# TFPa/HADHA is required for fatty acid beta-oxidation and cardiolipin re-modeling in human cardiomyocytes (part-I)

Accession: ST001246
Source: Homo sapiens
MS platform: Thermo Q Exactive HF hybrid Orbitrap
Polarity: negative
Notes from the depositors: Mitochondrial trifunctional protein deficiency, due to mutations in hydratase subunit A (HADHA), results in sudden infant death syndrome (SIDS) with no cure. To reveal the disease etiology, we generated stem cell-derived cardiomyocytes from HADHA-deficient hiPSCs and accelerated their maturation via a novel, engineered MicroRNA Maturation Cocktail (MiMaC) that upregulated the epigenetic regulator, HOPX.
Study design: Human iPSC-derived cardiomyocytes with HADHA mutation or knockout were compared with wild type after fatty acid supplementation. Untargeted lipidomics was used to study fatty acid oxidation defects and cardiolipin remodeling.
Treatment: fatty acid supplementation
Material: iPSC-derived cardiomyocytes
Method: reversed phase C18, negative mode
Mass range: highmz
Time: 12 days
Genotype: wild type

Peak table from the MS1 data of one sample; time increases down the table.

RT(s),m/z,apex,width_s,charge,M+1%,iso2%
200,1219.655,2.2e4,2,1,80,32
201,1871.761,6.2e4,2,1,109,70
201,1785.724,2.2e4,3,1,141,77
201,1809.704,2.3e4,3,1,39,18
201,1517.500,2.1e4,1,1,89,43
201,1247.323,2.0e4,1,1,80,31
202,1217.635,2.2e4,2,-,-,-
213,1657.998,2.4e4,1,1,96,-
213,1583.977,2.0e4,4,1,90,-
215,1559.981,9.8e4,2,1,93,-
215,1641.986,1.9e4,2,1,82,-
215,1537.998,1.3e5,2,1,91,-
215,1638.026,3.4e4,2,1,97,54
215,1660.014,2.4e4,2,1,109,47
215,1749.953,2.3e4,2,1,96,92
215,1692.003,8.5e4,2,1,94,61
215,1667.954,7.5e4,2,1,101,87
215,1631.976,6.3e4,2,1,102,103
215,1694.977,6.3e4,2,1,85,39
215,1685.985,2.3e4,2,1,106,59
215,1729.942,2.1e4,2,1,80,61
215,1689.940,2.0e4,2,1,73,-
215,1625.965,1.8e4,2,1,106,66
215,1713.982,3.0e4,2,1,104,77
215,1707.968,2.3e4,2,1,92,66
215,1653.961,1.7e4,2,1,75,67
216,1476.993,6.9e4,2,1,87,48
216,1774.012,2.5e4,2,1,113,64
216,1558.999,2.0e4,2,-,-,-
216,1636.007,4.4e4,3,1,85,-
217,1670.968,4.3e4,4,1,91,47
217,1689.977,2.0e4,3,1,87,-
217,1607.971,3.8e4,3,1,86,-
217,1452.992,2.7e4,1,1,90,43
217,1535.981,2.4e4,3,1,106,-
217,1667.995,6.7e4,3,1,84,62
217,1408.929,3.5e4,2,1,83,41
217,1683.958,2.6e4,3,1,69,-
217,1430.916,2.5e4,2,1,96,68
217,1695.016,1.8e4,1,-,-,-
217,1614.024,1.1e5,2,1,70,36
218,1513.998,8.0e4,2,1,91,51
218,1629.975,3.8e4,2,-,-,-
218,1341.861,2.5e4,2,1,65,24
218,1642.939,2.5e4,3,-,-,-
218,1712.993,2.3e4,2,-,-,-
218,1599.947,1.7e4,2,1,66,94
218,1637.984,8.0e4,2,1,98,47
218,1622.949,7.4e4,2,-,-,-
218,1382.904,6.5e4,2,1,94,52
218,1660.969,5.5e4,2,1,72,50
218,1540.248,4.7e4,1,1,82,43
218,1539.775,3.9e4,1,1,105,58
218,1579.972,3.9e4,2,1,29,-
218,1720.994,3.6e4,2,1,67,32
218,1268.818,2.9e4,2,-,-,-
218,1293.845,2.2e4,2,1,85,44
218,1630.979,3.4e4,2,-,-,-
218,1584.977,1.3e5,2,-,-,-
218,1577.963,4.9e4,2,1,92,-
218,1681.944,3.7e4,2,1,85,-
218,1340.859,2.9e4,2,-,-,-
218,1605.953,2.9e4,2,1,78,-
218,1741.976,2.2e4,2,1,100,98
218,1269.822,2.1e4,2,-,-,-
218,1640.959,2.0e4,2,-,-,-
218,1416.043,1.9e4,2,1,109,46
218,1569.030,1.9e4,2,1,33,-
218,1646.974,1.1e5,2,1,91,51
218,1726.007,6.2e4,2,1,82,50
218,1659.966,5.9e4,2,-,-,-
218,1665.979,5.8e4,2,1,86,-
218,1623.952,3.9e4,2,1,54,-
218,1719.990,3.9e4,2,-,-,-
218,1711.988,2.7e4,2,-,-,-
219,1626.013,4.7e4,2,1,120,67
219,1641.936,3.2e4,2,-,-,-
219,1701.949,3.0e4,3,1,97,102
219,1728.976,2.5e4,2,1,86,53
219,1747.987,2.1e4,3,1,81,92
219,1677.913,2.0e4,3,1,96,98
220,1225.663,5.6e4,2,1,73,58
220,1271.689,3.9e4,2,1,69,-
220,1960.193,2.8e4,2,1,108,78
220,1332.715,2.3e4,2,1,43,-
220,1938.210,1.7e4,3,-,-,-
221,1235.691,3.1e4,2,1,70,30
221,1252.679,2.3e4,2,-,-,-
221,1211.666,2.2e4,2,1,67,27
221,1939.213,1.9e4,3,1,68,-
221,1331.712,3.2e4,2,-,-,-
221,1253.682,1.8e4,2,1,44,-
221,1228.665,1.8e4,2,-,-,-
221,1615.030,1.7e4,2,-,-,-
223,1588.011,2.8e4,2,1,88,-
223,1566.031,2.5e4,2,1,95,46
223,1702.040,2.1e4,2,-,-,-
224,1354.787,3.2e4,2,1,78,29
224,1678.047,2.3e4,2,1,98,-
224,1700.024,3.1e4,2,1,93,-
224,1213.746,2.1e4,2,-,-,-
224,1614.028,7.0e4,2,1,97,-
224,1641.046,2.0e4,2,1,58,27
224,1638.027,5.1e4,2,1,95,68
224,1592.045,6.9e4,2,1,100,52
225,1695.858,2.8e4,2,-,-,-
225,1835.647,1.8e4,1,1,108,-
225,1696.863,3.2e4,2,1,63,-
225,1473.850,2.0e4,2,-,-,-
226,1970.215,5.7e4,2,1,121,-
226,1948.231,4.1e4,2,1,111,67
226,1473.350,2.4e4,2,-,-,-
226,1218.654,2.2e4,3,-,-,-
226,1324.689,2.1e4,2,-,-,-
226,1339.703,1.8e4,3,-,-,-
226,1316.640,1.8e4,3,-,-,-
226,1238.694,6.3e4,2,-,-,-
226,1277.674,6.0e4,3,1,66,41
226,1516.841,3.9e4,3,1,78,38
226,1318.687,3.8e4,3,1,71,-
226,1995.217,3.4e4,2,1,61,-
226,1768.033,3.1e4,2,2,154,-
226,1591.443,3.1e4,2,1,65,-
226,1373.682,2.9e4,3,-,-,-
226,1591.942,2.4e4,2,-,-,-
226,1235.168,2.1e4,2,-,-,-
226,1632.436,2.0e4,2,1,120,94
226,1619.923,2.0e4,2,-,-,-
226,1661.915,1.8e4,2,-,-,-
226,1263.689,1.7e4,3,-,-,-
226,1739.056,7.3e4,1,2,185,-
226,1292.678,6.7e4,3,1,102,-
226,1241.677,4.3e4,2,1,82,51
226,1211.167,3.9e4,2,1,69,46
226,1215.194,3.3e4,2,1,95,35
226,1253.634,3.3e4,3,1,67,-
226,1210.169,2.7e4,2,-,-,-
226,1811.022,2.7e4,2,2,112,-
226,1644.934,2.1e4,2,1,75,-
226,1572.452,2.1e4,2,2,158,-
226,1821.513,2.0e4,2,2,142,-
226,1245.164,2.0e4,2,2,102,-
226,1615.452,2.0e4,2,1,70,-
226,1308.643,1.9e4,2,-,-,-
226,1225.639,1.9e4,3,1,83,-
226,1747.547,1.7e4,2,1,70,-
226,1376.661,1.7e4,3,-,-,-
226,1231.651,9.2e4,2,-,-,-
226,1337.698,7.8e4,3,-,-,-
226,1332.688,4.0e4,2,1,69,44
226,1267.623,3.8e4,3,1,67,79
226,1728.066,3.4e4,1,2,186,-
226,1208.629,2.9e4,2,-,-,-
226,1603.953,2.7e4,2,1,57,-
226,1246.190,2.6e4,2,1,64,-
226,1287.682,2.4e4,2,1,71,-
226,1253.149,2.3e4,2,-,-,-
226,1221.157,2.1e4,2,1,93,-
226,1779.025,1.9e4,2,2,127,-
226,1244.169,1.9e4,2,2,94,-
226,1232.154,1.9e4,2,-,-,-
226,1645.443,1.8e4,2,1,74,-
226,1359.676,1.8e4,3,1,92,95
226,1226.180,1.7e4,2,2,78,-
226,1750.047,3.8e4,2,2,149,-
226,1994.212,3.4e4,2,-,-,-
226,1573.964,3.0e4,2,1,31,-
226,1323.684,2.9e4,3,-,-,-
226,1603.454,2.9e4,2,1,78,-
226,1233.177,2.5e4,2,1,97,-
226,1560.962,2.4e4,2,2,157,-
226,1309.696,2.2e4,2,1,57,-
226,1632.947,2.0e4,2,2,119,-
226,1280.664,1.8e4,2,-,-,-
226,1289.615,1.7e4,3,-,-,-
226,1299.656,1.7e4,3,-,-,-
226,1643.922,1.7e4,2,2,102,-
227,1249.681,1.1e5,3,1,66,26
227,1291.674,9.0e4,3,-,-,-
227,1294.650,6.1e4,3,1,51,50
227,1223.178,5.1e4,2,2,79,-
227,1397.720,4.4e4,2,1,70,24
227,1313.652,3.8e4,3,1,64,51
227,1258.678,3.8e4,2,1,58,-
227,1222.698,3.6e4,2,-,-,-
227,1573.462,3.2e4,2,1,59,-
227,1353.670,3.1e4,3,1,65,-
227,1383.707,3.0e4,2,1,80,-
227,1203.693,2.8e4,2,2,144,-
227,1217.652,2.7e4,2,-,-,-
227,1202.669,2.7e4,2,2,142,-
227,1614.452,2.4e4,2,-,-,-
227,1264.674,2.3e4,2,1,64,-
227,1620.930,2.2e4,2,1,74,79
227,1375.669,2.2e4,3,-,-,-
227,1285.651,2.2e4,2,1,66,-
227,1632.931,2.1e4,2,1,124,-
227,1252.152,1.8e4,2,2,230,-
227,1340.669,1.7e4,2,1,70,-
227,1413.690,1.7e4,3,-,-,-
227,1271.664,6.6e4,2,1,79,44
227,1232.653,6.5e4,2,-,-,-
227,1331.686,5.7e4,3,-,-,-
227,1338.702,4.9e4,3,-,-,-
227,1207.624,4.6e4,2,-,-,-
227,1205.191,3.2e4,2,2,99,-
227,1215.692,3.2e4,2,1,87,-
227,1944.200,2.7e4,2,-,-,-
227,1590.938,2.7e4,2,-,-,-
227,1307.641,2.1e4,3,-,-,-
227,1922.215,1.9e4,2,1,132,71
227,1254.152,1.9e4,2,-,-,-
227,1395.658,1.9e4,3,-,-,-
227,1419.702,1.9e4,3,1,79,-
227,1374.684,1.8e4,3,-,-,-
227,1329.620,1.8e4,3,-,-,-
227,1801.024,1.7e4,2,1,66,-
227,1547.952,2.0e4,1,2,94,-
227,1214.165,1.8e4,2,-,-,-
227,1945.203,2.9e4,2,1,73,-
230,1571.952,2.2e4,2,1,88,81
230,1595.989,2.1e4,1,1,92,59
230,1464.067,1.9e4,2,-,-,-
230,1598.965,1.7e4,2,-,-,-
230,1535.974,1.8e4,2,1,89,-
231,1259.726,2.4e4,3,1,79,33
231,1465.070,1.7e4,2,1,44,-
231,1646.000,4.9e4,2,1,101,77
231,1621.968,4.7e4,2,1,95,-
231,1585.988,3.8e4,2,1,83,-
231,1579.976,2.1e4,3,1,82,44
231,1729.032,1.9e4,2,1,39,-
231,1666.064,4.0e4,2,1,89,59
231,1628.028,1.7e4,2,1,91,-
232,1696.033,5.9e4,2,1,99,80
232,1671.987,5.1e4,2,1,99,85
232,1636.008,3.7e4,2,1,95,60
232,1728.028,2.3e4,2,-,-,-
232,1718.018,2.2e4,2,1,101,67
232,1690.018,2.2e4,3,-,-,-
232,1680.073,1.7e4,1,-,-,-
232,1699.007,5.9e4,2,1,99,64
232,1722.047,3.3e4,2,1,103,-
232,1662.020,2.5e4,2,1,105,-
232,1664.045,2.1e4,3,1,86,-
232,1778.044,2.0e4,2,1,95,-
232,1711.994,1.8e4,3,1,98,93
232,1733.974,1.8e4,3,1,81,-
232,1755.975,1.8e4,3,1,113,105
233,1313.751,1.9e4,2,1,71,41
233,1674.997,4.7e4,4,1,93,-
233,1672.024,5.6e4,4,1,89,-
233,1612.004,3.3e4,2,1,95,-
233,1693.990,2.0e4,3,1,98,-
234,1617.043,1.3e5,3,-,-,-
234,1540.010,9.3e4,2,1,91,-
234,1681.955,2.1e4,2,1,63,-
234,1686.966,2.7e4,2,-,-,-
234,1748.006,2.4e4,2,1,62,-
234,1236.729,2.2e4,3,1,25,-
234,1607.044,1.8e4,1,1,72,-
234,1544.281,1.2e5,2,1,121,45
234,1384.919,9.5e4,2,1,91,54
234,1634.007,6.0e4,2,1,104,-
234,1724.017,5.2e4,3,1,107,-
234,1858.301,3.0e4,2,1,123,62
234,1948.223,3.0e4,2,-,-,-
234,1950.237,2.7e4,3,1,77,36
234,1447.011,2.7e4,2,-,-,-
234,1544.679,2.5e4,2,-,-,-
234,1629.003,2.5e4,3,-,-,-
234,1599.967,1.8e4,3,1,86,-
234,1926.243,7.4e4,2,1,132,57
234,1583.001,7.1e4,2,1,49,23
234,1544.743,5.5e4,1,2,147,-
234,1544.346,5.5e4,2,2,205,-
234,1342.874,4.1e4,2,1,74,65
234,1545.413,2.6e4,2,-,-,-
234,1565.785,1.7e4,3,-,-,-
235,1663.992,6.4e4,3,-,-,-
235,1295.862,4.0e4,2,1,102,44
235,1621.994,3.9e4,2,1,53,-
235,1666.987,2.6e4,2,-,-,-
235,1527.477,2.0e4,2,-,-,-
235,1446.004,3.0e4,2,-,-,-
235,1203.737,1.8e4,3,-,-,-
235,1660.984,1.7e4,3,-,-,-
235,1644.990,3.1e4,1,-,-,-
235,1542.870,1.8e4,1,-,-,-
235,1692.038,1.7e4,2,-,-,-
235,1588.005,1.4e5,3,1,96,-
235,1664.998,6.5e4,3,-,-,-
235,1235.725,3.8e4,3,-,-,-
235,1418.056,3.3e4,3,1,91,49
235,1949.228,2.8e4,3,-,-,-
235,1706.977,2.7e4,2,-,-,-
235,1496.020,2.7e4,3,1,71,40
235,1551.057,2.6e4,2,1,21,-
235,1646.977,2.2e4,3,-,-,-
235,1661.989,2.0e4,2,-,-,-
235,1373.832,1.9e4,1,1,53,-
235,1667.982,1.8e4,1,-,-,-
235,1407.007,1.2e5,2,1,73,35
235,1730.032,7.9e4,3,1,92,48
235,1602.006,6.6e4,3,-,-,-
235,1670.011,5.6e4,4,1,95,-
235,1685.975,3.8e4,3,1,98,-
235,1270.834,3.5e4,1,1,63,70
235,1726.020,3.2e4,3,-,-,-
235,1708.962,3.1e4,2,-,-,-
235,1609.987,2.6e4,2,1,94,-
235,1733.020,2.5e4,3,-,-,-
235,1579.021,2.4e4,2,-,-,-
235,1745.995,2.3e4,3,1,100,83
235,1659.980,2.3e4,2,-,-,-
235,1490.012,2.3e4,2,-,-,-
235,1753.018,1.8e4,2,-,-,-
236,1603.012,6.2e4,3,-,-,-
236,1707.972,2.9e4,2,-,-,-
236,1705.974,2.7e4,3,-,-,-
236,1489.012,2.1e4,2,-,-,-
236,1259.706,2.0e4,2,1,65,43
236,1223.727,3.5e4,2,1,60,-
236,1752.013,2.1e4,3,-,-,-
236,1709.982,5.5e4,2,1,92,82
236,1674.011,4.5e4,3,1,98,-
237,1734.028,9.0e4,2,1,105,58
237,1702.037,3.0e4,5,1,82,-
237,1749.993,2.8e4,4,1,88,-
237,1794.961,1.8e4,2,-,-,-
237,1575.005,1.7e4,2,1,87,-
237,1688.008,7.0e4,3,1,90,-
237,1493.006,6.7e4,2,1,88,39
237,1903.042,5.1e4,3,-,-,-
237,1817.030,3.8e4,6,-,-,-
237,1858.977,2.1e4,2,-,-,-
237,1906.005,1.7e4,1,-,-,-
238,1604.024,9.1e4,3,1,86,-
238,1644.072,8.2e4,2,1,79,86
238,1730.077,7.0e4,2,1,106,-
238,1583.041,6.8e4,2,1,44,-
238,1753.995,5.5e4,3,1,103,74
238,1715.765,5.0e4,1,1,103,-
238,1619.061,3.9e4,2,-,-,-
238,1728.023,3.8e4,3,1,96,-
238,1629.787,3.4e4,2,1,107,-
238,1630.296,3.1e4,3,2,117,-
238,1897.014,3.0e4,3,-,-,-
238,1379.991,2.7e4,6,1,26,-
238,1554.998,1.9e4,4,-,-,-
238,1815.017,9.6e4,3,-,-,-
238,1716.319,4.7e4,3,-,-,-
238,1835.995,4.1e4,3,-,-,-
238,1630.247,2.4e4,1,1,68,-
238,1671.079,2.0e4,2,-,-,-
238,1717.400,2.1e4,2,-,-,-
238,1532.010,2.7e4,3,1,86,-
238,1774.974,1.8e4,3,-,-,-
239,1465.992,3.1e4,2,1,91,-
239,1818.986,2.1e4,4,-,-,-
239,1679.044,1.3e5,4,-,-,-
239,1760.008,9.5e4,3,1,99,58
239,1814.015,8.9e4,3,-,-,-
239,1795.984,8.6e4,4,1,97,92
239,1551.991,7.0e4,2,1,88,57
239,1816.023,6.4e4,4,-,-,-
239,1717.323,6.0e4,2,1,61,-
239,1470.925,5.6e4,2,1,72,36
239,1836.995,5.3e4,3,1,72,51
239,1902.032,5.1e4,3,-,-,-
239,1807.009,5.0e4,3,-,-,-
239,1574.069,4.3e4,2,1,51,-
239,1904.032,3.7e4,2,1,60,-
239,1448.945,3.6e4,2,1,94,56
239,1896.019,3.3e4,3,-,-,-
239,1877.982,2.8e4,3,1,82,83
239,1771.966,2.7e4,4,1,99,87
239,1898.016,2.5e4,5,-,-,-
239,1857.968,2.4e4,1,1,135,64
239,1842.008,4.0e4,4,1,114,72
239,1629.032,2.4e4,5,-,-,-
240,1782.011,2.1e4,3,-,-,-
240,1678.041,1.2e5,4,-,-,-
240,1846.044,7.8e4,2,1,89,-
240,1641.023,4.0e4,2,1,116,-
240,1787.029,3.7e4,2,-,-,-
240,1862.005,2.8e4,2,1,86,53
240,1663.001,2.1e4,2,1,113,86
240,1780.002,1.9e4,2,-,-,-
240,1928.046,1.8e4,1,-,-,-
240,1884.005,1.7e4,3,-,-,-
240,1496.938,2.6e4,2,1,91,-
240,1840.024,2.5e4,2,-,-,-
240,1474.960,2.1e4,2,1,75,-
241,1818.042,2.1e4,1,1,72,-
241,1645.063,1.1e5,3,1,91,-
241,1732.090,1.0e5,2,1,92,59
241,1690.023,8.5e4,2,1,87,-
241,1728.056,6.9e4,3,1,103,-
241,1823.046,6.0e4,2,-,-,-
